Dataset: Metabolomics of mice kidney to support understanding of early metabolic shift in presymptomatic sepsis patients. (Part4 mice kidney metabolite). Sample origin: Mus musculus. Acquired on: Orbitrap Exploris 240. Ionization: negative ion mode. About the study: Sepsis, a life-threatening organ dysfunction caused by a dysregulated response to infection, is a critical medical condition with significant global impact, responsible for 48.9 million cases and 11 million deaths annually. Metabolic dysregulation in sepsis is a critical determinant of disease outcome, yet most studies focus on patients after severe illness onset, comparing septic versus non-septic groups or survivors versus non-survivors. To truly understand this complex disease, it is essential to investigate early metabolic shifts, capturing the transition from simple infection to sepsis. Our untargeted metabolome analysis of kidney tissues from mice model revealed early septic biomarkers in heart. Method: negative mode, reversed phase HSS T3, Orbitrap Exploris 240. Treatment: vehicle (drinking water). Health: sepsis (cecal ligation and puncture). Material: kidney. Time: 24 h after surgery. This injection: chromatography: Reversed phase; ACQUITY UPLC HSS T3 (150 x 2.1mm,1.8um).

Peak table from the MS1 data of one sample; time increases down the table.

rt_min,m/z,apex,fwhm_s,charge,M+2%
7.13,656.295,1.1e5,3,-,-
7.13,578.279,1.0e5,3,-,-
7.13,588.305,8.6e4,3,-,-
7.13,797.410,7.7e4,3,2,-
7.13,696.892,7.5e4,3,-,-
7.13,605.299,7.2e4,3,-,-
7.13,587.323,6.7e4,3,-,-
7.14,551.309,4.6e5,3,-,-
7.14,843.902,4.0e5,3,2,-
7.14,564.286,3.5e5,3,1,8
7.14,688.389,1.9e5,3,1,-
7.14,556.335,1.6e5,3,-,-
7.14,546.341,1.6e5,3,-,-
7.14,724.366,1.3e5,3,-,-
7.14,617.351,9.8e4,3,-,-
7.14,473.298,9.5e4,5,-,-
7.14,303.138,7.1e4,3,-,-
7.14,463.270,7.1e4,5,-,-
7.14,427.293,7.0e4,5,-,-
7.14,490.288,7.0e4,4,-,-
7.15,443.288,1.9e5,3,1,-
7.15,955.517,1.8e5,3,2,-
7.16,486.207,2.9e5,3,-,-
7.16,906.445,1.1e5,3,2,-
7.16,408.191,9.7e4,3,-,-
7.16,513.305,7.9e4,3,-,-
7.17,498.330,3.2e5,3,1,-
7.17,875.467,2.1e5,3,1,15
7.17,520.278,1.5e5,3,-,-
7.17,470.249,1.2e5,7,-,-
7.17,357.259,1.0e5,7,-,-
7.17,435.209,9.2e4,3,-,-
7.17,343.139,8.2e4,2,-,-
7.17,725.420,7.3e4,2,-,-
7.18,216.124,3.6e5,3,-,-
7.18,490.217,2.0e5,3,-,-
7.18,347.171,9.5e4,4,-,-
7.18,412.201,8.9e4,3,-,-
7.18,231.124,8.7e4,5,-,-
7.18,195.103,8.1e4,3,-,-
7.18,719.374,7.7e4,3,-,-
7.19,239.092,4.5e5,3,1,-
7.19,342.240,1.8e5,4,-,-
7.19,388.245,1.7e5,3,-,-
7.19,415.235,1.2e5,3,-,-
7.19,441.308,9.9e4,3,-,-
7.19,151.113,7.9e4,3,-,-
7.19,649.316,7.6e4,3,-,-
7.19,676.332,7.5e4,3,-,-
7.21,721.357,3.5e5,3,1,-
7.21,789.344,3.1e5,3,1,-
7.21,738.347,2.3e5,3,1,-
7.21,527.270,2.2e5,3,1,-
7.21,711.328,2.1e5,3,1,31
7.21,413.277,1.7e5,5,1,-
7.21,459.283,1.5e5,3,-,-
7.21,449.254,1.4e5,3,-,-
7.21,734.334,1.2e5,3,1,-
7.21,476.273,1.1e5,3,-,-
7.21,613.339,1.0e5,3,-,-
7.21,675.351,8.9e4,3,-,-
7.22,243.124,9.7e4,10,-,-
7.22,335.110,9.3e4,3,-,-
7.22,529.250,9.1e4,4,-,-
7.23,774.420,1.5e5,3,1,-
7.23,635.341,7.6e4,3,1,-
7.23,429.272,7.1e4,3,-,-
7.23,386.230,7.0e4,4,-,-
7.23,543.265,6.9e4,3,-,-
7.24,211.098,3.3e5,3,1,-
7.24,406.198,3.2e5,3,1,-
7.24,575.270,1.0e5,3,-,-
7.24,497.254,9.7e4,3,-,-
7.24,507.282,9.5e4,3,-,-
7.24,587.323,7.8e4,3,-,-
7.25,597.326,3.1e5,3,1,-
7.25,185.082,1.6e5,5,-,-
7.25,619.311,1.4e5,3,-,-
7.25,609.281,1.4e5,3,-,-
7.25,183.005,1.3e5,3,-,-
7.25,249.032,1.3e5,3,-,-
7.25,925.460,1.1e5,3,-,-
7.25,573.304,1.1e5,3,-,-
7.25,167.108,9.0e4,4,-,-
7.25,687.297,8.0e4,2,-,-
7.25,360.239,6.9e4,3,-,-
7.26,390.240,3.2e5,4,1,-
7.26,484.153,2.4e5,3,-,-
7.26,935.489,2.1e5,3,1,-
7.26,684.395,6.9e4,4,-,-
7.27,309.963,3.6e5,3,1,-
7.27,725.407,2.0e5,3,1,-
7.27,375.166,1.4e5,3,-,-
7.27,299.935,1.4e5,3,-,-
7.27,674.409,1.2e5,3,-,-
7.27,115.921,1.1e5,21,-,-
7.27,647.391,8.4e4,3,-,-
7.28,803.916,2.5e5,3,2,-
7.28,270.020,1.1e5,3,-,-
7.28,209.080,1.0e5,3,-,-
7.29,503.309,3.4e5,3,-,-
7.29,493.280,2.5e5,3,-,-
7.29,571.297,2.5e5,3,1,-
7.29,241.039,2.4e5,3,-,-
7.29,457.303,2.2e5,3,1,-
7.29,125.097,1.8e5,3,-,-
7.29,339.956,1.7e5,3,-,-
7.29,520.299,1.2e5,3,-,-
7.29,332.020,1.1e5,3,-,-
7.29,572.367,9.7e4,3,-,-
7.29,640.354,8.8e4,3,-,-
7.29,224.027,8.7e4,3,-,-
7.29,526.361,7.9e4,3,-,-
7.29,287.022,7.6e4,3,-,-
7.29,562.339,7.0e4,3,-,-
7.30,510.330,1.1e5,3,-,-
7.33,503.251,4.3e5,3,1,-
7.33,555.301,2.0e5,3,1,-
7.33,487.314,1.8e5,3,-,-
7.33,816.412,1.5e5,3,2,-
7.33,477.286,1.5e5,3,-,-
7.33,441.308,1.3e5,3,-,-
7.33,686.392,1.3e5,3,1,-
7.33,348.051,1.2e5,3,-,-
7.34,392.232,3.1e5,3,1,29
7.34,470.249,1.6e5,3,1,-
7.35,734.410,2.0e5,3,1,-
7.35,717.394,1.8e5,3,1,-
7.35,155.108,7.5e4,3,-,-
7.36,303.145,6.8e4,3,-,-
7.37,214.145,2.4e5,3,-,-
7.37,834.441,1.8e5,3,1,-
7.37,824.413,1.0e5,3,-,-
7.37,902.428,7.4e4,3,-,-
7.37,851.430,7.0e4,3,-,-
7.38,334.190,4.8e5,3,-,-
7.38,253.192,3.8e5,3,-,-
7.38,199.098,3.6e5,3,1,-
7.38,236.096,3.3e5,3,-,-
7.38,336.187,1.4e5,3,-,-
7.39,371.255,6.7e4,4,-,-
7.40,771.359,2.2e5,3,1,-
7.40,241.039,2.1e5,3,-,-
7.40,385.961,1.3e5,3,-,-
7.40,203.074,9.4e4,3,-,-
7.40,224.028,9.1e4,3,-,-
7.40,143.935,7.1e4,5,-,-
7.41,74.605,4.3e5,3,-,-
7.41,82.159,3.3e5,3,-,-
7.41,287.198,2.8e5,3,-,-
7.41,76.493,2.4e5,3,-,-
7.41,69.605,2.1e5,3,-,-
7.41,737.413,1.7e5,3,-,-
7.41,76.047,1.4e5,3,-,-
7.41,74.716,1.4e5,3,-,-
7.41,203.087,1.1e5,3,-,-
7.41,73.602,1.1e5,3,-,-
7.41,82.271,1.1e5,3,-,-
7.41,715.460,1.1e5,3,-,-
7.41,708.352,9.6e4,3,-,-
7.41,789.418,9.6e4,3,-,-
7.41,69.492,9.3e4,3,-,-
7.41,146.961,9.2e4,100,-,-
7.41,76.604,7.7e4,3,-,-
7.43,309.101,5.3e5,3,-,-
7.44,617.388,7.9e4,3,-,-
7.44,210.077,7.1e4,2,-,-
7.45,251.129,7.1e4,2,-,-
7.46,416.277,9.1e4,3,-,-
7.47,299.026,2.5e5,3,1,10
7.47,370.271,6.9e4,4,-,-
7.48,501.330,3.6e5,3,1,-
7.48,569.317,3.1e5,3,-,-
7.48,491.301,2.2e5,3,1,-
7.48,455.324,2.2e5,3,1,-
7.48,518.320,1.8e5,3,1,-
7.48,500.223,8.5e4,3,-,-
7.48,432.235,7.1e4,3,-,-
7.49,165.979,2.3e5,3,-,-
7.49,386.230,1.4e5,3,-,-
7.50,159.103,1.0e5,3,-,-
7.50,637.316,7.2e4,3,-,-
7.51,935.829,1.1e5,3,3,-
7.51,168.103,8.1e4,3,-,-
7.53,213.113,2.6e5,3,-,-
7.53,225.150,1.5e5,3,-,-
7.53,435.958,1.1e5,3,-,-
7.54,271.155,2.8e5,3,-,-
7.54,269.085,7.1e4,3,-,-
7.55,404.186,4.2e5,3,1,-
7.55,518.179,1.3e5,3,-,-
7.55,185.118,1.1e5,3,-,-
7.55,294.065,6.8e4,3,-,-
7.56,228.161,3.0e5,3,-,-
7.56,188.951,9.5e4,3,-,-
7.57,916.519,1.8e5,3,1,-
7.57,870.512,1.7e5,3,-,-
7.57,583.333,6.7e4,3,-,-
7.57,515.345,6.6e4,4,-,-
7.58,417.213,1.1e5,4,-,-
7.59,250.976,2.2e5,3,-,-
7.59,345.155,1.3e5,3,-,-
7.59,134.987,1.3e5,3,-,-
7.59,287.150,8.6e4,3,-,-
7.61,309.101,4.9e5,3,1,-
7.65,221.082,8.2e4,3,-,-
7.66,700.360,1.2e5,3,1,-
7.67,227.129,8.0e4,3,-,-
7.68,299.198,4.4e5,3,-,-
7.68,431.229,2.4e5,3,1,-
7.69,215.129,4.2e5,3,-,-
7.69,85.947,3.7e5,16,-,-
7.70,329.085,1.1e5,3,-,-
7.73,199.134,2.1e5,3,-,-
7.73,387.099,2.1e5,3,-,-
7.73,371.104,9.1e4,3,-,-
7.73,173.118,8.8e4,6,-,-
7.74,298.047,2.2e5,3,-,-
7.74,281.027,1.7e5,3,-,-
7.74,299.044,1.4e5,3,-,-
7.74,223.028,1.1e5,3,-,-
7.74,315.058,1.1e5,4,-,-
7.74,429.050,9.2e4,2,-,-
7.79,459.980,2.0e5,3,-,-
7.79,253.145,1.3e5,3,-,-
7.81,193.087,1.0e5,3,-,-
7.81,396.891,1.0e5,75,-,-
7.82,370.003,1.1e5,3,-,-
7.82,462.877,9.6e4,64,-,-
7.82,400.972,9.5e4,3,-,-
7.82,384.861,7.2e4,56,-,-
7.84,396.960,5.0e5,3,1,-
7.84,381.987,3.1e5,3,-,-
7.84,451.970,2.0e5,3,-,-
7.84,363.924,1.7e5,3,-,-
7.84,321.982,1.4e5,3,-,-
7.84,371.958,1.4e5,3,-,-
7.84,427.989,1.1e5,3,-,-
7.84,365.921,1.1e5,3,-,-
7.84,355.029,1.0e5,3,-,-
7.84,447.980,9.8e4,3,-,-
7.84,239.060,7.3e4,3,-,-
7.85,174.926,7.6e4,49,-,-
7.85,355.158,7.1e4,5,-,-
7.86,229.145,1.2e5,3,-,-
7.86,328.904,8.6e4,77,-,-
7.87,315.229,7.1e4,3,-,-
7.89,540.821,1.6e5,79,-,-
7.90,326.903,3.5e5,81,-,-
7.90,315.181,1.1e5,3,-,-
7.91,488.238,5.1e5,3,1,-
7.91,420.250,2.2e5,3,-,-
7.91,437.241,1.0e5,3,-,-
7.92,620.764,8.2e4,73,-,-
7.93,474.834,1.2e5,77,-,-
7.95,304.908,8.1e4,62,-,-
7.95,271.929,6.8e4,69,-,-
7.97,407.169,1.1e5,3,-,-
7.97,223.134,8.4e4,3,-,-
7.97,219.951,8.2e4,34,-,-
7.98,428.070,2.1e5,3,-,-
7.98,438.098,2.0e5,3,-,-
7.98,239.067,1.0e5,4,-,-
7.98,418.041,1.0e5,3,-,-
7.98,236.105,7.2e4,3,-,-
7.99,608.809,9.1e4,75,-,-
7.99,435.206,7.8e4,3,-,-
7.99,180.067,7.7e4,3,-,-
8.02,101.934,5.2e5,37,-,-
8.02,119.908,4.0e5,21,-,-
8.02,115.921,3.5e5,82,-,-
8.02,99.926,3.2e5,63,-,-
8.02,239.129,2.8e5,3,-,-
8.02,241.914,1.3e5,20,-,-
8.02,195.139,9.8e4,3,-,-
8.02,147.947,9.4e4,51,-,-
8.02,222.841,8.5e4,3,-,-
8.02,127.942,8.4e4,69,-,-
8.02,174.951,7.4e4,12,-,-
8.02,86.947,6.9e4,8,-,-
8.03,331.249,2.6e5,3,-,-
8.03,473.996,1.4e5,7,1,-
8.04,223.901,9.4e4,24,-,-
8.06,429.988,2.6e5,3,-,-
8.06,419.959,2.1e5,3,-,-
8.06,243.160,1.6e5,3,-,-
8.06,618.763,1.4e5,71,-,-
8.06,194.082,9.6e4,3,-,-
8.06,401.993,9.2e4,3,-,-
8.06,373.953,7.7e4,5,-,-
8.09,435.206,8.2e4,3,-,-
8.10,660.168,3.8e5,3,1,-
8.10,601.324,1.2e5,3,-,-
8.11,380.015,2.2e5,3,-,-
8.11,382.012,7.8e4,3,-,-
8.12,390.044,2.9e5,3,-,-
8.12,227.165,1.4e5,3,-,-
8.12,334.010,1.3e5,3,-,-
8.12,362.049,8.9e4,3,-,-
8.12,394.085,7.9e4,3,-,-
8.13,346.054,1.3e5,3,-,-
8.13,336.025,1.2e5,3,-,-
8.13,371.901,9.8e4,57,-,-
8.13,194.924,6.6e4,85,-,-
8.14,411.305,1.9e5,3,-,-
8.14,457.311,1.2e5,3,-,-
8.14,494.790,7.4e4,71,-,-
8.18,198.932,6.8e4,50,-,-
8.19,200.859,2.6e5,7,1,-
8.19,186.904,2.5e5,57,-,-
8.19,142.929,8.1e4,17,-,-
8.20,792.690,9.1e4,69,-,-
8.21,404.846,1.0e5,76,-,-
8.21,482.790,7.7e4,65,-,-
8.23,133.907,1.5e5,51,-,-
8.23,322.879,8.6e4,49,-,-
8.24,194.082,3.0e5,3,-,-
8.25,316.875,7.1e4,75,-,-
8.27,316.948,1.2e5,77,-,-
8.27,129.976,1.1e5,76,-,-
8.27,534.804,1.0e5,59,-,-
8.27,163.929,9.8e4,45,-,-
8.27,223.901,9.7e4,15,-,-
8.27,248.887,9.0e4,36,-,-
8.27,542.822,8.8e4,75,-,-
8.29,470.978,3.1e5,3,1,-
8.29,258.916,3.1e5,77,-,-
8.29,456.005,1.5e5,3,-,-
8.29,456.861,1.3e5,55,-,-
8.29,525.988,1.2e5,3,-,-
8.29,524.849,9.4e4,61,-,-
8.29,445.977,8.2e4,3,-,-
8.29,444.022,8.2e4,3,-,-
8.29,437.943,6.7e4,3,-,-
8.29,362.941,6.7e4,24,-,-
8.32,472.834,3.4e5,76,-,-
8.32,183.848,1.5e5,56,-,-
8.32,207.919,1.2e5,70,-,-
8.33,182.897,1.0e5,71,-,-
8.33,310.931,9.8e4,61,-,-
8.33,172.868,9.3e4,61,-,-
8.34,226.966,8.1e4,71,-,-
8.35,209.834,1.2e5,47,-,-
8.35,446.906,7.4e4,54,-,-
8.35,237.873,7.1e4,31,-,-
8.36,228.846,1.9e5,48,-,-
8.36,213.873,8.9e4,43,-,-
8.36,488.828,8.3e4,69,-,-
8.36,397.138,8.3e4,53,-,-
8.36,165.894,7.2e4,53,-,-
8.37,169.925,2.3e5,57,-,-
8.37,281.902,7.2e4,47,-,-
8.37,125.899,7.2e4,46,-,-
8.38,243.890,1.7e5,58,-,-
8.38,253.919,1.4e5,67,-,-
8.38,219.951,7.9e4,20,-,-
8.38,228.908,6.9e4,47,-,-
8.40,180.973,3.5e5,81,-,-
8.40,222.950,8.1e4,43,-,-
8.42,343.260,2.9e5,4,1,-
8.44,328.213,1.8e5,3,-,-
8.44,286.051,1.3e5,3,-,-
8.45,394.889,4.1e5,77,-,-
8.45,128.878,7.6e4,61,-,-
8.46,337.862,7.2e4,69,-,-
8.47,299.234,7.1e4,3,-,-
8.48,213.915,4.1e5,59,-,-
8.48,239.067,3.7e5,3,-,-
8.48,420.841,1.4e5,65,-,-
8.48,149.887,1.1e5,20,-,-
8.48,229.874,7.9e4,63,-,-
8.48,533.774,7.5e4,57,-,-
8.49,233.861,9.6e4,54,-,-
8.49,328.828,7.0e4,71,-,-
8.51,201.889,4.0e5,57,-,-
8.51,333.135,2.4e5,3,-,-
8.51,350.125,1.4e5,3,-,-
8.51,401.123,1.2e5,3,-,-
8.51,521.774,1.0e5,71,-,-
8.51,126.881,9.8e4,56,-,-
8.51,185.845,9.3e4,54,-,-
8.51,242.887,8.8e4,51,-,-
8.51,387.286,7.8e4,3,-,-
8.52,205.840,3.4e5,50,-,-
8.52,161.850,1.5e5,50,-,-
8.52,191.860,8.4e4,41,-,-
8.53,119.908,4.3e5,32,-,-
8.53,163.897,2.1e5,51,-,-
8.53,129.867,1.6e5,51,-,-
8.53,121.904,1.3e5,18,-,-
8.53,201.867,1.0e5,19,-,-
8.53,184.856,9.8e4,47,-,-
8.53,517.968,8.0e4,3,-,-
8.53,259.872,7.7e4,11,-,-
8.53,269.877,6.8e4,42,-,-
8.55,207.837,3.4e5,56,-,-
8.55,192.993,2.7e5,57,-,-
8.55,143.935,1.5e5,64,-,-
8.55,365.140,1.5e5,9,-,-
8.55,240.872,1.3e5,51,-,-
